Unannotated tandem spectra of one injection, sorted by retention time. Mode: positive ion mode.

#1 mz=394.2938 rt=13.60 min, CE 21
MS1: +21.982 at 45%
[103.8601, 598]
[209.1176, 980]
[259.9932, 546]
[321.1726, 457]
[394.2986, 999]

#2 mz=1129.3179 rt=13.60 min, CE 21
[221.0843, 392]
[295.1037, 157]
[355.0703, 410]
[359.0293, 154]
[371.1004, 146]
[400.2298, 139]
[429.0885, 289]
[482.1577, 155]
[726.9926, 154]
[729.6331, 132]
[1017.0817, 146]
[1129.3136, 999]

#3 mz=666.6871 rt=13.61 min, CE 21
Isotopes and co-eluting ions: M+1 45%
[102.1277, 999]
[309.3282, 52]
[401.4827, 40]
[497.2719, 60]
[533.0517, 43]
[565.5644, 127]
[593.5942, 45]
[610.3965, 55]
[666.6868, 168]

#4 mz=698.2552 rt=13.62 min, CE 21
[76.0261, 212]
[98.0124, 186]
[149.0447, 186]
[221.0834, 274]
[225.0428, 260]
[295.1025, 384]
[296.0010, 177]
[332.8505, 175]
[349.8182, 185]
[369.1198, 233]
[392.7128, 217]
[482.3850, 220]
[501.3855, 189]
[544.1814, 180]
[602.9193, 203]
[698.2533, 999]

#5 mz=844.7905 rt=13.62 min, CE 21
[99.0650, 521]
[102.1282, 461]
[107.9369, 451]
[143.9387, 541]
[172.2222, 531]
[182.1905, 999]
[194.7870, 457]
[231.9694, 465]
[556.3730, 586]

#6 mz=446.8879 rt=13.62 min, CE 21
[51.1997, 322]
[53.3557, 284]
[54.5374, 302]
[86.6339, 343]
[149.0235, 450]
[153.8002, 270]
[161.5804, 273]
[174.9382, 999]
[238.6289, 328]
[409.9297, 332]

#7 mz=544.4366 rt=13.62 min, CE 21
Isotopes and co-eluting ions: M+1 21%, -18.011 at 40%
[93.8999, 511]
[154.1594, 738]
[158.9640, 950]
[227.0838, 999]
[324.3273, 443]

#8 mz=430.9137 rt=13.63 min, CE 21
[60.0809, 87]
[64.9775, 155]
[158.9641, 999]
[209.0797, 33]
[311.2961, 44]
[391.8141, 34]
[411.9051, 34]
[430.9143, 162]

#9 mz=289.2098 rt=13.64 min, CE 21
[50.6028, 123]
[65.4798, 128]
[88.1120, 999]
[98.9244, 134]
[261.5245, 120]

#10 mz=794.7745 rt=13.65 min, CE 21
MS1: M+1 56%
[132.1383, 592]
[245.2851, 306]
[357.9049, 350]
[396.3375, 352]
[447.2077, 326]
[794.7745, 999]

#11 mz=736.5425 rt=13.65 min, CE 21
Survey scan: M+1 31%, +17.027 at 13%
[86.9418, 29]
[109.0237, 29]
[164.2104, 25]
[307.8080, 26]
[448.4244, 30]
[495.2668, 27]
[549.7242, 29]
[551.3260, 92]
[607.3898, 120]
[663.4543, 117]
[736.5422, 999]

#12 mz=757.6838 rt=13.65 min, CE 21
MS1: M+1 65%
[149.0446, 8]
[281.0511, 14]
[299.0614, 20]
[341.0171, 7]
[355.0697, 11]
[359.0288, 14]
[369.3511, 11]
[389.3387, 78]
[415.0370, 12]
[429.0878, 14]
[503.1057, 12]
[757.6826, 999]

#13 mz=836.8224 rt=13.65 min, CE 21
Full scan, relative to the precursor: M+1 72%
[102.1276, 999]
[836.8209, 60]

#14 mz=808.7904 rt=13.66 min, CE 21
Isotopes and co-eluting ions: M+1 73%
[86.9963, 551]
[102.1278, 780]
[217.8457, 492]
[267.8193, 552]
[557.5903, 659]
[625.2604, 620]
[808.7925, 999]

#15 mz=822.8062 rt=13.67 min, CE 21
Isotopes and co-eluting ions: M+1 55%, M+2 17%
[88.1121, 999]
[319.7475, 23]
[328.1843, 28]
[420.1150, 28]
[457.4583, 26]
[579.7213, 28]
[723.9754, 27]
[822.8051, 55]

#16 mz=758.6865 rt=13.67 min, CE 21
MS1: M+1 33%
[149.0449, 16]
[184.0734, 6]
[221.0843, 6]
[225.0429, 12]
[239.0948, 10]
[281.0507, 31]
[299.0612, 48]
[300.0623, 7]
[341.0181, 11]
[344.9763, 5]
[355.0703, 20]
[356.0718, 6]
[359.0280, 24]
[389.3388, 55]
[390.3431, 31]
[415.0371, 27]
[416.0370, 7]
[429.0869, 24]
[503.1062, 21]
[504.1078, 6]
[758.6862, 999]

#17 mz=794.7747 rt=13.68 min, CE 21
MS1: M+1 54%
[100.1262, 814]
[147.9356, 825]
[540.9304, 999]
[674.5173, 945]
[680.9340, 831]
[690.7670, 915]

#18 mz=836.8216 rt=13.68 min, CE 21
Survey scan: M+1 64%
[102.1276, 999]
[103.1310, 283]
[158.9641, 258]
[163.8330, 65]
[195.8474, 63]
[223.7905, 64]
[365.7727, 69]
[430.9120, 109]

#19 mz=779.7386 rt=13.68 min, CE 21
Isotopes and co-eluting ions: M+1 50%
[94.1029, 406]
[107.0071, 419]
[116.1071, 558]
[116.1434, 999]
[370.3550, 647]
[491.8040, 450]
[584.9193, 376]
[694.0944, 400]
[753.4242, 471]

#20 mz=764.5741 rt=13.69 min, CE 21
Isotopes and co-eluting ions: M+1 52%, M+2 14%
[102.1276, 999]
[764.5735, 371]

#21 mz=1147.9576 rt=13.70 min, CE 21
[171.0002, 22]
[220.0652, 24]
[317.2491, 21]
[376.9109, 23]
[413.2658, 999]
[414.2690, 43]
[414.7573, 27]
[452.1946, 24]
[591.2405, 22]
[617.7119, 20]
[624.8386, 28]
[1064.8224, 23]

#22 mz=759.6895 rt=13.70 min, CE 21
[97.0439, 15]
[149.0447, 31]
[167.0551, 15]
[184.0731, 39]
[221.0849, 21]
[225.0422, 17]
[239.0952, 26]
[281.0511, 48]
[282.0513, 28]
[299.0617, 80]
[300.0621, 35]
[301.0602, 18]
[341.0184, 31]
[343.1543, 15]
[355.0694, 33]
[359.0284, 51]
[360.0278, 29]
[386.9240, 17]
[389.3396, 28]
[390.3422, 57]
[391.3432, 14]
[415.0354, 18]
[416.0371, 19]
[429.0884, 25]
[430.0892, 39]
[504.1073, 27]
[505.1040, 19]
[759.6897, 999]

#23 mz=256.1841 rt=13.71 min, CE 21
[125.1072, 6]
[194.0092, 43]
[256.1840, 999]

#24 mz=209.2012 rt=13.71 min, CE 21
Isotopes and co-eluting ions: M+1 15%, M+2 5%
[149.0233, 40]
[167.0342, 9]
[209.2011, 999]

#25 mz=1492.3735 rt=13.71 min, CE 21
[151.9438, 49]
[202.0666, 65]
[232.0793, 49]
[233.8943, 48]
[278.9334, 49]
[389.3390, 146]
[506.0186, 52]
[519.1743, 54]
[757.6833, 999]
[758.6864, 963]
[976.4648, 56]
[1215.7560, 56]
[1253.3309, 60]

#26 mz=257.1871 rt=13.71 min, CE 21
[60.0833, 10]
[100.0163, 11]
[144.9096, 10]
[195.0127, 32]
[196.0056, 12]
[257.1875, 999]

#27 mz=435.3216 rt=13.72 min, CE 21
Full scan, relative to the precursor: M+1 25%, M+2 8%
[77.1197, 344]
[137.0522, 273]
[258.7318, 276]
[366.4575, 275]
[405.5500, 288]
[435.3249, 999]

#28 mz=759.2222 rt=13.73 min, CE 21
[97.1339, 42]
[116.0743, 35]
[139.9395, 37]
[149.0447, 56]
[184.0733, 79]
[221.0837, 50]
[239.0954, 45]
[281.0509, 100]
[282.0533, 44]
[299.0616, 234]
[300.0633, 73]
[335.8947, 36]
[355.0698, 108]
[356.0705, 42]
[359.0284, 55]
[360.0275, 77]
[389.3390, 106]
[390.3424, 145]
[408.9107, 39]
[415.0345, 75]
[416.0354, 71]
[429.0905, 61]
[430.0901, 72]
[441.8244, 43]
[504.1063, 74]
[517.6262, 41]
[759.2208, 999]

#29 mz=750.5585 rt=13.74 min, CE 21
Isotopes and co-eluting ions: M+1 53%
[88.1120, 999]
[750.5580, 562]

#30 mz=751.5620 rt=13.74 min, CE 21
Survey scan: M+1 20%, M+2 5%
[88.1121, 999]
[89.1154, 119]
[751.5620, 648]

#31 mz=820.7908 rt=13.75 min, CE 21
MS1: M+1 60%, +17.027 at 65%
[102.8876, 205]
[232.1408, 203]
[376.8273, 227]
[456.0300, 226]
[554.1299, 209]
[567.3057, 199]
[820.7889, 999]

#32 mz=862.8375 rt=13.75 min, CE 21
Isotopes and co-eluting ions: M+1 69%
[102.1277, 999]
[200.2013, 148]
[239.1854, 26]
[242.9502, 29]
[311.2964, 28]

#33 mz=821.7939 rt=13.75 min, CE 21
[101.1274, 281]
[133.8850, 267]
[134.9676, 284]
[512.9793, 263]
[821.7902, 999]

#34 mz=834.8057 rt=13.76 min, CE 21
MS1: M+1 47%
[133.9338, 252]
[172.1697, 999]
[228.1050, 270]
[355.0699, 835]
[356.0716, 301]
[357.0680, 512]
[357.3943, 298]
[399.2029, 263]
[647.3761, 269]
[697.9880, 283]

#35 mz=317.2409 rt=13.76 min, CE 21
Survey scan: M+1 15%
[102.1276, 999]
[141.8130, 105]
[236.1356, 123]
[314.2786, 109]

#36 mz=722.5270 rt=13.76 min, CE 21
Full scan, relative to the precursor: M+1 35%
[75.9879, 22]
[261.9385, 26]
[351.1093, 24]
[436.3448, 31]
[495.2629, 123]
[551.3270, 216]
[607.3897, 280]
[663.4528, 361]
[722.5267, 999]

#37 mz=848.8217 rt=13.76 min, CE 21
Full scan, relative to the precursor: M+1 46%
[141.0255, 448]
[186.1853, 741]
[353.9098, 443]
[468.1088, 477]
[538.2637, 505]
[830.5177, 502]
[848.8257, 999]

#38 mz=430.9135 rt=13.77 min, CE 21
[60.0809, 101]
[64.9775, 115]
[98.9842, 41]
[127.1542, 33]
[158.9640, 999]
[276.2592, 32]
[289.1421, 30]
[319.1999, 33]
[333.2555, 31]
[340.1590, 34]
[430.9148, 154]

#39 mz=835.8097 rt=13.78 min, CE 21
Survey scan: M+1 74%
[95.9379, 626]
[172.1693, 999]
[332.2945, 708]
[406.2631, 726]
[602.7177, 584]
[710.1731, 735]

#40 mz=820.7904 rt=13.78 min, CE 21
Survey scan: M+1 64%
[88.1123, 999]
[91.0066, 802]
[106.9248, 848]
[122.9450, 907]
[127.9056, 841]
[176.8725, 883]
[343.1690, 941]
[401.3564, 869]
[556.4561, 878]
[562.9515, 780]
[769.6472, 980]

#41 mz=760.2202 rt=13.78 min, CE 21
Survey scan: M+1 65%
[149.0452, 40]
[158.9640, 61]
[184.0730, 270]
[221.0846, 45]
[246.8287, 34]
[281.0509, 73]
[299.0625, 74]
[300.0627, 54]
[355.0712, 64]
[356.0700, 38]
[358.0773, 37]
[361.0267, 40]
[419.3458, 36]
[429.0896, 48]
[505.1059, 50]
[557.7740, 35]
[594.4023, 37]
[760.2203, 999]

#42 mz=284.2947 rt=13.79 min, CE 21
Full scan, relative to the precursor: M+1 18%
[284.0560, 12]
[284.2946, 999]

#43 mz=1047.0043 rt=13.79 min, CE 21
[149.0422, 34]
[166.8188, 41]
[187.8346, 38]
[210.1194, 38]
[211.0257, 40]
[247.0947, 40]
[285.2270, 37]
[372.1591, 41]
[385.1680, 44]
[430.9212, 40]
[673.2074, 50]
[1047.0054, 999]

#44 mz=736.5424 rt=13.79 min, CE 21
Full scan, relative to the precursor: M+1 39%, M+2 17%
[78.0701, 30]
[127.9956, 36]
[184.0720, 40]
[221.2078, 30]
[362.9117, 34]
[456.5205, 33]
[495.2660, 52]
[551.3273, 110]
[598.6167, 32]
[607.3906, 122]
[663.4478, 149]
[726.3918, 33]
[736.5420, 999]

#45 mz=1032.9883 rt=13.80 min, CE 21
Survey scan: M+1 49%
[136.9321, 64]
[143.9878, 79]
[173.7880, 78]
[222.0704, 67]
[740.8230, 67]
[1032.9868, 999]

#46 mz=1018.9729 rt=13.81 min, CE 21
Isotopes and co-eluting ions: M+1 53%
[121.0856, 67]
[136.1751, 61]
[141.1167, 70]
[143.9615, 73]
[217.8920, 67]
[217.9909, 82]
[285.7225, 76]
[344.7387, 77]
[426.2454, 67]
[1018.9766, 999]

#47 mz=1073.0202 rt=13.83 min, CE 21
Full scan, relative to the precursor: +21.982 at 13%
[127.0451, 44]
[229.8770, 65]
[321.8073, 52]
[325.9926, 43]
[403.8648, 47]
[421.1258, 46]
[467.1682, 45]
[509.5036, 51]
[529.1332, 51]
[985.4285, 53]
[1073.0190, 999]

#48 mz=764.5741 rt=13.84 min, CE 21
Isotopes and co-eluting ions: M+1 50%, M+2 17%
[102.1276, 999]
[764.5740, 393]

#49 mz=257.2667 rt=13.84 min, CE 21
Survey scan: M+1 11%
[68.8921, 7]
[71.0259, 7]
[126.1110, 11]
[139.0437, 8]
[195.0126, 21]
[196.0052, 17]
[257.2668, 999]

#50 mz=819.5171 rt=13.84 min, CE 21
[118.8958, 999]
[157.1774, 760]
[162.9430, 641]
[196.1523, 756]
[640.2086, 865]
[686.0482, 782]

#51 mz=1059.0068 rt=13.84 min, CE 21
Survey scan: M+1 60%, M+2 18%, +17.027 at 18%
[155.9979, 900]
[277.2468, 966]
[369.4371, 855]
[397.9513, 999]
[468.5040, 867]

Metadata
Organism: Homo sapiens; human cytomegalovirus
Instrument: Thermo Orbitrap Exploris 240
Strain: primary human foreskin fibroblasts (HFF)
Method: positive mode, reversed phase C18
Treatment: HCMV infection with vehicle (water)
Time: 72 hours post infection
Material: cultured primary fibroblast cells
Sample: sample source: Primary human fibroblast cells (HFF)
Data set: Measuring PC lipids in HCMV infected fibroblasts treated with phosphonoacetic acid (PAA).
